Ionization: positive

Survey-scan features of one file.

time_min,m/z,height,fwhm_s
0.14,104.953,6.1e0,7
0.17,133.983,9.0e0,9
0.17,331.881,4.1e0,5
0.20,297.090,2.4e1,12
0.20,252.863,5.1e0,8
0.25,138.978,2.1e1,9
0.25,130.972,1.8e1,13
0.25,404.760,9.1e0,7
0.25,443.764,7.1e0,9
0.27,144.965,1.4e1,9
0.27,109.970,5.1e0,12
0.29,182.966,2.9e1,12
0.29,155.006,6.1e0,8
0.29,171.155,4.1e0,6
0.31,100.961,1.4e1,15
0.34,298.873,1.2e1,8
0.34,298.094,1.1e1,7
0.34,236.947,9.1e0,21
0.34,116.952,9.1e0,8
0.34,124.965,6.1e0,19
0.34,153.131,5.1e0,10
0.36,297.097,2.7e1,8
0.37,243.895,5.1e0,11
0.41,185.994,1.5e1,11
0.41,101.511,9.1e0,12
0.42,125.969,2.2e1,10
0.42,300.866,9.1e0,6
0.42,339.849,7.1e0,6
0.42,330.871,5.1e0,12
0.44,383.840,6.1e0,7
0.46,161.976,1.4e1,7
0.46,391.287,7.1e0,5
0.46,384.857,6.1e0,8
0.48,117.962,2.7e1,12
0.48,146.966,1.6e1,14
0.48,128.954,1.5e1,8
0.48,267.912,1.0e1,8
0.48,223.995,6.1e0,7
0.49,304.868,1.2e1,9
0.49,223.070,8.8e0,10
0.49,113.948,8.7e0,13
0.51,125.973,1.7e1,9
0.53,178.997,1.2e1,10
0.54,103.965,2.0e1,12
0.56,128.958,1.6e1,9
0.56,149.959,7.1e0,12
0.56,257.855,5.1e0,11
0.58,144.967,1.5e1,8
0.58,133.978,9.1e0,19
0.60,101.013,5.1e0,10
0.63,281.058,1.6e1,5
0.65,297.873,8.1e0,5
0.73,100.028,2.6e1,5
0.75,661.856,2.5e1,4
0.94,462.192,2.8e1,7
0.97,640.103,2.7e1,7
0.97,448.178,2.7e1,7
1.00,361.063,2.5e1,8
1.04,230.997,3.2e1,13
1.04,182.032,1.7e1,9
1.11,415.019,2.0e1,7
1.11,298.103,1.7e1,16
1.11,169.979,1.7e1,8
1.11,515.101,1.5e1,4
1.12,189.041,2.9e1,13
1.12,393.993,2.2e1,7
1.12,328.980,2.1e1,6
1.12,292.026,1.7e1,6
1.12,116.039,1.4e1,12
1.14,115.043,2.0e1,17
1.14,143.041,1.5e1,8
1.16,281.063,2.0e1,11
1.16,365.110,1.6e1,7
1.17,236.959,2.6e1,16
1.17,840.105,2.2e1,9
1.17,490.184,2.0e1,9
1.17,463.075,1.8e1,7
1.19,477.026,3.2e1,5
1.19,674.052,2.9e1,19
1.19,394.002,1.2e1,7
1.19,568.193,1.2e1,9
1.21,115.969,1.6e1,4
1.21,197.055,1.4e1,9
1.22,297.090,2.6e1,19
1.22,837.120,2.6e1,5
1.22,184.025,1.3e1,6
1.24,110.012,3.1e1,10
1.24,141.003,2.9e1,13
1.24,414.029,1.6e1,10
1.24,722.030,1.6e1,10
1.26,178.042,1.5e1,13
1.28,158.968,1.7e1,6
1.33,442.122,2.7e1,9
1.33,555.140,2.4e1,9
1.34,411.026,3.0e1,7
1.34,279.041,1.4e1,8
1.38,338.108,2.6e1,5
1.38,1003.956,1.7e1,7
1.39,193.040,2.9e1,6
1.39,855.176,2.7e1,8
1.41,465.982,2.8e1,6
1.41,469.998,2.8e1,5
1.41,568.880,2.7e1,6
1.41,119.020,2.2e1,4
1.43,429.028,2.2e1,9
1.43,162.029,1.6e1,5
1.45,294.969,3.0e1,8
1.46,628.017,1.7e1,5
1.48,676.032,3.0e1,14
1.50,464.990,2.4e1,10
1.50,675.026,2.3e1,11
1.51,678.020,2.8e1,7
1.51,117.040,2.2e1,7
1.51,485.997,1.8e1,8
1.53,920.046,3.1e1,9
1.53,1408.094,2.4e1,5
1.53,1373.106,2.4e1,8
1.53,1394.106,1.9e1,7
1.55,1406.076,2.9e1,7
1.55,653.068,2.2e1,7
1.56,924.065,2.9e1,7
1.56,467.979,2.9e1,8
1.58,380.090,2.7e1,5
1.58,1058.938,2.2e1,4
1.60,838.117,3.1e1,8
1.60,131.054,2.7e1,11
1.60,674.038,2.4e1,7
1.60,837.122,2.1e1,5
1.60,281.064,1.7e1,16
1.62,625.029,3.1e1,5
1.62,145.058,2.2e1,7
1.62,461.047,1.8e1,10
1.62,110.011,8.1e0,7
1.63,131.058,3.0e1,11
1.63,256.132,2.4e1,6
1.63,134.052,1.9e1,10
1.63,429.026,1.9e1,9
1.63,164.082,1.8e1,5
1.63,184.077,1.4e1,8
1.63,723.985,1.4e1,6
1.63,118.091,1.2e1,8
1.65,230.995,3.0e1,5
1.65,233.980,2.4e1,6
1.65,143.040,1.1e1,5
1.67,378.004,3.0e1,6
1.67,189.046,1.9e1,10
1.67,252.980,1.5e1,12
1.67,344.991,1.5e1,5
1.68,133.064,2.1e1,9
1.68,258.991,1.5e1,4
1.68,224.080,1.1e1,7
1.70,224.976,2.0e1,9
1.70,138.060,1.7e1,13
1.70,251.972,1.5e1,6
1.73,350.114,3.0e1,8
1.73,154.970,2.2e1,6
1.75,133.056,2.8e1,4
1.77,139.004,3.0e1,6
1.77,163.064,2.7e1,7
1.77,344.100,2.0e1,7
1.77,139.995,1.4e1,11
1.79,158.967,2.0e1,7
1.79,137.966,9.1e0,10
1.80,427.131,3.0e1,13
1.80,649.236,2.6e1,8
1.80,298.091,2.0e1,9
1.80,201.964,1.4e1,11
1.82,913.338,2.8e1,7
1.84,1052.281,2.9e1,8
1.85,397.001,2.8e1,8
1.85,381.100,2.5e1,7
1.85,483.145,1.7e1,9
1.85,227.149,1.6e1,5
1.87,325.116,1.8e1,8
1.89,117.962,2.3e1,5
1.89,159.034,1.2e1,5
1.92,742.138,1.6e1,5
1.92,133.976,1.1e1,6
1.94,115.042,2.1e1,21
1.94,255.055,1.3e1,4
1.97,506.000,3.0e1,4
1.97,408.122,2.5e1,10
1.97,474.050,2.2e1,5
1.97,145.056,1.5e1,16
1.99,498.124,1.7e1,9
2.06,630.189,2.7e1,5
2.06,700.141,2.3e1,6
2.06,140.958,2.1e1,10
2.07,664.247,2.7e1,5
2.07,103.044,8.5e0,8
2.09,138.989,2.9e1,7
2.09,137.967,1.6e1,12
2.11,255.001,2.0e1,8
2.11,101.512,1.3e1,7
2.11,103.968,8.1e0,10
2.13,399.026,2.5e1,6
2.13,133.060,8.1e0,7
2.16,100.014,1.8e1,18
2.18,110.981,8.1e0,6
2.19,197.934,2.6e1,6
2.19,221.094,2.4e1,4
2.19,182.088,1.7e1,7
2.19,128.037,1.0e1,8
2.21,289.995,2.1e1,10
2.21,147.959,1.1e1,11
2.21,128.958,1.0e1,5
2.21,146.969,9.0e0,6
2.23,145.051,1.1e1,10
2.23,100.964,1.0e1,8
2.26,126.970,1.1e1,10
2.26,391.305,7.1e0,8
2.28,154.969,2.7e1,16
2.28,138.983,2.7e1,12
2.28,125.973,1.5e1,13
2.28,178.994,1.0e1,7
2.28,114.973,1.0e1,9
2.28,109.975,8.1e0,8
2.28,115.044,6.9e0,7
2.30,133.980,2.5e1,28
2.31,743.204,1.5e1,7
2.31,130.968,1.0e1,15
2.33,126.975,8.8e0,12
2.33,417.030,4.1e0,11
2.35,139.993,2.5e1,32
2.35,297.096,2.2e1,18
2.35,116.073,1.4e1,17
2.36,137.971,2.2e1,13
2.36,350.104,1.3e1,9
2.36,161.972,6.8e0,8
2.38,148.063,2.0e1,6
2.38,313.925,1.1e1,11
2.41,101.012,1.6e1,22
2.41,108.967,1.4e1,10
2.41,130.055,1.3e1,17
2.41,452.152,8.1e0,8
2.45,307.592,1.5e1,8
2.47,154.973,3.1e1,21
2.47,343.103,1.0e1,9
2.47,116.967,9.1e0,8
2.47,272.878,4.1e0,8
2.50,140.959,2.3e1,13
2.50,113.967,2.0e1,13
2.50,125.970,1.8e1,10
2.52,130.971,8.8e0,11
2.55,493.996,1.9e1,9
2.64,145.055,3.1e1,9
2.64,127.043,1.5e1,7
2.64,307.586,1.4e1,7
2.65,162.059,2.5e1,5
2.67,135.973,9.1e0,7
2.69,116.074,1.4e1,18
2.69,103.966,6.1e0,7
2.70,137.969,2.9e1,12
2.70,102.510,9.1e0,6
2.70,117.937,6.0e0,7
2.70,124.962,5.1e0,7
2.72,112.078,2.3e1,7
2.72,195.932,1.0e1,8
2.72,140.074,1.0e1,6
2.72,161.973,9.1e0,4
2.72,113.942,6.1e0,10
2.74,308.101,1.5e1,22
2.74,100.965,1.4e1,7
2.74,121.068,7.1e0,8
2.75,133.983,2.8e1,6
2.75,128.958,1.5e1,15
2.75,114.976,1.5e1,6
2.75,516.237,1.1e1,5
2.75,267.912,1.0e1,6
2.79,139.994,3.0e1,15
2.79,141.960,1.9e1,8
2.81,297.089,2.0e1,5
2.86,109.975,9.1e0,9
2.91,108.520,5.8e0,10
2.92,382.856,7.1e0,11
2.94,141.963,3.1e1,15
2.94,146.069,1.6e1,7
2.96,183.964,2.2e1,9
2.96,161.973,1.0e1,8
2.98,155.978,1.2e1,7
3.01,307.092,2.2e1,6
3.01,124.961,5.1e0,4
3.03,101.011,2.4e1,9
3.04,154.972,2.9e1,8
3.04,137.970,2.8e1,20
3.04,110.983,9.1e0,11
3.06,101.511,2.7e1,11
3.06,109.970,9.1e0,7
3.09,127.045,1.5e1,7
3.09,116.073,8.1e0,15
3.11,146.068,2.8e1,7
3.13,187.984,1.0e1,4
3.15,178.034,8.1e0,9
3.15,166.094,6.6e0,14
3.16,139.994,3.1e1,11
3.16,391.011,1.7e1,6
3.16,128.039,1.0e1,8
3.20,137.966,1.9e1,15
3.21,133.978,2.9e1,20
3.21,125.969,2.2e1,18
3.21,380.852,9.5e0,11
3.23,182.968,2.3e1,12
3.23,177.060,1.7e1,9
3.23,111.019,1.4e1,9
3.23,147.955,1.3e1,9
3.23,382.851,6.1e0,6
3.25,155.974,8.1e0,6
3.25,185.989,7.1e0,4
3.26,140.958,2.6e1,6
3.26,126.974,8.1e0,7
3.28,141.960,2.4e1,12
3.28,128.958,2.1e1,7
3.28,104.111,5.1e0,6
3.37,367.113,3.2e1,5
3.38,304.012,3.1e1,5
3.38,425.052,2.9e1,6
3.43,182.967,2.0e1,4
3.43,146.069,1.9e1,6
3.43,125.970,1.9e1,4
3.43,176.974,9.1e0,5
3.49,101.511,2.2e1,17
3.49,139.995,2.1e1,10
3.52,862.151,2.6e1,4
3.52,145.056,2.0e1,7
3.54,882.125,3.1e1,5
3.54,102.511,8.1e0,5
3.55,154.973,3.0e1,12
3.55,111.021,1.1e1,11
3.55,100.962,1.0e1,16
3.57,140.960,3.1e1,11
3.57,234.107,2.8e1,6
3.57,141.991,1.1e1,13
3.57,108.519,7.1e0,8
3.62,133.980,2.9e1,10
3.62,119.962,9.8e0,9
3.64,113.966,2.2e1,13
3.64,135.974,1.4e1,15
3.64,100.965,1.4e1,8
3.66,146.068,2.2e1,9
3.69,182.966,2.3e1,27
3.71,601.322,1.4e1,7
3.72,847.155,2.6e1,9
3.72,871.129,2.1e1,6
3.74,866.127,3.2e1,5
3.74,834.151,3.1e1,4
3.74,649.108,3.1e1,6
3.74,419.595,2.9e1,5
3.74,849.139,1.9e1,7
3.77,113.968,2.2e1,14
3.77,399.076,1.1e1,8
3.79,195.072,3.1e1,4
3.79,108.964,1.2e1,22
3.81,877.176,2.5e1,6
3.83,116.973,1.1e1,9
3.84,109.969,7.1e0,6
3.86,154.973,2.5e1,19
3.86,101.512,2.4e1,11
3.88,550.056,2.4e1,7
3.88,125.969,2.4e1,15
3.89,119.963,1.8e1,19
3.93,127.043,1.5e1,11
4.01,135.972,1.6e1,4
4.01,146.066,1.4e1,10
4.01,129.062,1.2e1,12
4.03,142.996,1.8e1,8
4.03,141.994,9.7e0,8
4.05,137.969,2.9e1,50
4.05,113.966,2.8e1,8
4.08,759.236,2.6e1,5
4.08,126.976,9.7e0,11
4.08,109.973,9.1e0,11
4.10,154.970,3.1e1,23
4.10,202.133,1.5e1,20
4.11,596.180,2.6e1,11
4.15,125.967,2.6e1,10
4.17,114.972,1.9e1,11
4.17,130.968,1.4e1,16
4.22,127.041,2.0e1,6
4.25,976.230,3.0e1,4
4.28,129.057,2.5e1,8
4.30,625.434,2.7e1,6
4.30,146.064,1.2e1,16
4.32,981.220,1.0e1,7
4.34,743.253,2.8e1,7
4.34,267.906,1.3e1,5
4.40,182.969,1.9e1,9
4.40,153.966,1.4e1,12
4.40,109.974,1.0e1,10
4.42,113.967,2.8e1,20
4.42,579.181,1.6e1,9
4.42,297.093,1.3e1,12
4.42,116.974,1.3e1,8
4.42,159.975,1.0e1,7
4.44,119.964,1.3e1,8
4.44,124.963,9.1e0,8
4.47,107.091,2.6e1,6
4.47,435.133,1.9e1,3
4.47,182.966,1.9e1,9
4.47,127.043,1.9e1,4
4.47,202.132,9.1e0,4
